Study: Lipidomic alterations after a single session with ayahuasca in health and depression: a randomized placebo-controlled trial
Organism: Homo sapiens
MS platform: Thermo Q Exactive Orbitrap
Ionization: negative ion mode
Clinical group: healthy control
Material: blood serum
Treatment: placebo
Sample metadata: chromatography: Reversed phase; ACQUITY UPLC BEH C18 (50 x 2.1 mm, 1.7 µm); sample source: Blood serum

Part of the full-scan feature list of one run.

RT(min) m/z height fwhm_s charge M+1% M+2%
10.67 268.9016 2.3e5 4 - - -
10.67 317.0189 1.8e5 4 - - -
10.68 284.0305 4.3e5 52 - - -
10.68 492.9623 3.7e5 40 - - -
10.68 839.3256 3.3e5 7 - - -
10.68 689.5576 3.2e5 48 - - -
10.68 466.4713 3.0e5 12 - - -
10.68 373.0107 2.5e5 8 - - -
10.68 420.9169 2.5e5 9 - - -
10.68 761.7029 2.4e5 4 - - -
10.68 576.9023 2.3e5 5 - - -
10.68 271.2281 2.2e5 6 - - -
10.69 418.9677 4.2e5 56 - - -
10.69 491.2458 3.6e5 16 - - -
10.69 511.3309 3.3e5 22 - - -
10.69 569.3548 2.7e5 6 - - -
10.69 235.9537 2.4e5 11 - - -
10.69 512.8557 2.2e5 14 - - -
10.71 465.2800 4.6e5 11 - - -
10.71 141.0111 4.3e5 23 - - -
10.71 711.3042 4.2e5 16 - - -
10.71 459.3277 3.3e5 42 - - -
10.71 769.3668 3.2e5 15 - - -
10.71 306.0267 3.0e5 33 - - -
10.71 343.1762 2.3e5 6 - - -
10.71 204.0000 2.1e5 4 - - -
10.71 141.0532 2.0e5 6 - - -
10.71 323.2206 1.8e5 10 - - -
10.72 574.9655 4.5e5 52 - - -
10.72 567.3784 3.6e5 24 - - -
10.72 874.3041 2.7e5 16 - - -
10.73 634.6222 4.6e5 13 - - -
10.73 705.6764 3.9e5 11 1 56 -
10.73 438.9668 2.8e5 10 - - -
10.74 818.5918 4.3e5 38 - - -
10.74 365.0319 3.9e5 63 - - -
10.74 469.0295 3.3e5 27 - - -
10.74 875.3014 3.3e5 21 - - -
10.74 487.2903 2.8e5 6 - - -
10.74 358.9620 2.7e5 8 - - -
10.74 627.4768 2.2e5 4 - - -
10.74 403.2337 2.2e5 6 - - -
10.75 572.8768 3.3e5 37 - - -
10.75 416.9419 2.8e5 20 - - -
10.75 403.2701 2.7e5 4 - - -
10.75 319.0338 2.6e5 19 - - -
10.75 156.0014 2.6e5 19 - - -
10.75 224.9929 2.4e5 7 - - -
10.75 361.2235 2.2e5 9 - - -
10.75 285.2078 2.1e5 6 - - -
10.77 356.9750 4.7e5 41 - - -
10.77 653.4921 4.5e5 4 - - -
10.77 412.9505 4.2e5 49 - - -
10.77 549.5255 3.7e5 46 - - -
10.77 654.4954 3.4e5 3 - - -
10.77 113.0608 2.5e5 7 - - -
10.77 437.0258 2.3e5 6 - - -
10.77 298.2469 2.0e5 7 - - -
10.78 141.0225 4.8e5 14 - - -
10.78 334.9386 2.9e5 10 - - -
10.78 401.9998 2.1e5 4 - - -
10.79 873.3031 4.1e5 16 - - -
10.79 372.8864 3.3e5 36 - - -
10.79 440.9496 3.3e5 18 - - -
10.79 839.3257 3.2e5 8 - - -
10.79 285.0263 3.1e5 49 - - -
10.79 195.9331 3.0e5 17 - - -
10.79 192.1395 2.5e5 22 - - -
10.79 216.9175 2.5e5 39 - - -
10.79 301.0776 2.5e5 4 - - -
10.80 509.3589 5.0e5 6 - - -
10.80 551.3629 4.6e5 18 - - -
10.80 605.4625 3.4e5 5 - - -
10.80 140.9724 2.5e5 22 - - -
10.80 183.1026 2.5e5 14 - - -
10.80 363.2027 2.3e5 9 - - -
10.80 715.3959 2.0e5 6 - - -
10.80 759.3489 2.0e5 5 - - -
10.80 156.9986 1.8e5 9 - - -
10.81 239.1286 2.1e5 6 - - -
10.82 838.3272 4.3e5 24 - - -
10.84 457.9992 3.3e5 44 - - -
10.84 433.2083 3.1e5 7 - - -
10.84 647.6350 2.2e5 11 - - -
10.84 410.4091 2.2e5 5 - - -
10.84 399.2030 2.0e5 7 - - -
10.85 347.1714 3.2e5 12 - - -
10.85 445.2436 2.7e5 7 - - -
10.85 309.2051 2.4e5 9 - - -
10.85 359.2077 2.3e5 7 - - -
10.86 623.5739 4.4e5 4 - - -
10.86 227.1654 2.9e5 16 - - -
10.86 328.8849 2.9e5 13 - - -
10.86 381.2624 2.4e5 6 - - -
10.86 217.0884 2.3e5 27 - - -
10.86 429.2498 2.0e5 4 - - -
10.87 655.5084 5.0e5 4 - - -
10.87 141.0225 4.6e5 18 - - -
10.87 494.5024 3.3e5 9 - - -
10.87 202.9970 2.8e5 26 - - -
10.87 500.9165 2.6e5 5 - - -
10.87 255.1240 2.6e5 18 - - -
10.87 228.0455 2.5e5 5 - - -
10.88 759.4036 3.6e5 16 - - -
10.88 252.9788 3.0e5 29 - - -
10.88 621.0017 2.9e5 26 - - -
10.88 478.9858 2.6e5 9 - - -
10.88 203.9828 2.6e5 21 - - -
10.88 930.6066 2.2e5 8 - - -
10.88 204.0001 1.8e5 5 - - -
10.90 764.5239 4.5e5 5 - - -
10.90 531.2841 3.6e5 54 - - -
10.90 747.7233 3.1e5 14 - - -
10.90 371.1710 3.1e5 8 - - -
10.90 745.7080 2.8e5 9 - - -
10.90 497.1676 2.7e5 5 - - -
10.90 465.9868 2.5e5 5 - - -
10.90 373.0104 2.2e5 9 - - -
10.91 561.2884 2.7e5 5 - - -
10.91 592.9216 2.7e5 26 - - -
10.91 661.5261 2.3e5 12 - - -
10.91 377.9669 2.2e5 5 - - -
10.91 168.9143 2.0e5 9 - - -
10.91 317.0186 1.9e5 4 - - -
10.92 141.0124 3.2e5 4 - - -
10.92 301.0779 2.8e5 4 - - -
10.92 101.0608 2.6e5 21 - - -
10.92 341.2335 2.5e5 14 - - -
10.92 257.0521 2.3e5 11 - - -
10.93 791.7499 3.6e5 6 - - -
10.93 275.0264 2.6e5 13 - - -
10.93 765.5275 2.5e5 4 - - -
10.93 224.9929 2.5e5 10 - - -
10.94 289.1295 2.8e5 11 - - -
10.94 301.1295 2.3e5 8 - - -
10.94 206.9946 2.1e5 6 - - -
10.94 156.9441 1.7e5 8 - - -
10.96 416.9757 3.6e5 47 - - -
10.96 401.1818 2.7e5 14 - - -
10.96 670.5741 2.7e5 9 - - -
10.96 172.1425 2.3e5 12 - - -
10.96 360.0170 2.1e5 5 - - -
10.96 327.1452 2.1e5 14 - - -
10.97 202.0295 2.9e5 6 - - -
10.97 508.5184 2.6e5 11 - - -
10.97 411.3482 2.2e5 5 - - -
10.98 549.3651 2.8e5 11 - - -
10.98 313.2387 2.4e5 9 - - -
10.98 135.0452 2.3e5 9 - - -
10.98 407.2829 2.1e5 5 - - -
10.98 173.1183 2.1e5 14 - - -
10.98 209.0672 2.0e5 6 - - -
10.98 264.1607 2.0e5 6 - - -
10.99 925.8110 3.5e5 5 - - -
10.99 285.2074 3.4e5 14 - - -
10.99 457.2450 2.5e5 6 - - -
11.00 464.0158 3.9e5 34 - - -
11.00 371.2077 3.2e5 26 - - -
11.00 299.1865 2.5e5 6 - - -
11.01 141.0111 4.6e5 60 - - -
11.01 680.6202 4.0e5 5 - - -
11.01 287.1503 3.0e5 14 - - -
11.01 248.0800 2.9e5 9 - - -
11.01 125.0431 2.8e5 36 - - -
11.03 709.6103 3.6e5 4 - - -
11.03 473.2397 2.8e5 3 - - -
11.03 790.7729 2.1e5 5 - - -
11.04 1042.5301 4.0e5 14 - - -
11.04 257.0522 2.5e5 10 - - -
11.04 660.5538 2.4e5 13 - - -
11.04 419.2655 2.2e5 9 - - -
11.05 199.0528 2.1e5 4 - - -
11.05 303.1816 1.9e5 10 - - -
11.06 351.2209 4.7e5 57 - - -
11.06 875.5718 4.1e5 16 - - -
11.06 309.2051 3.7e5 10 - - -
11.06 772.5288 3.3e5 9 - - -
11.06 889.5127 2.9e5 9 - - -
11.06 285.2711 2.5e5 10 - - -
11.06 341.2699 1.7e5 6 - - -
11.07 469.0294 3.6e5 36 - - -
11.07 438.9675 3.5e5 11 - - -
11.07 931.5143 3.2e5 11 - - -
11.07 303.1453 2.8e5 6 - - -
11.07 298.2470 2.7e5 14 - - -
11.07 853.5325 2.6e5 5 - - -
11.07 585.3314 2.3e5 6 - - -
11.09 217.0143 4.4e5 13 - - -
11.09 714.5080 4.3e5 10 1 63 -
11.09 141.0225 4.2e5 18 - - -
11.09 309.1740 3.4e5 12 - - -
11.09 227.0926 2.2e5 4 - - -
11.09 291.0077 2.2e5 6 - - -
11.09 403.2702 2.0e5 3 - - -
11.09 689.6818 2.0e5 6 - - -
11.09 445.2083 1.9e5 8 - - -
11.10 789.7712 3.8e5 9 - - -
11.10 433.2084 2.8e5 6 - - -
11.10 199.1340 2.7e5 5 - - -
11.10 301.1295 2.7e5 7 - - -
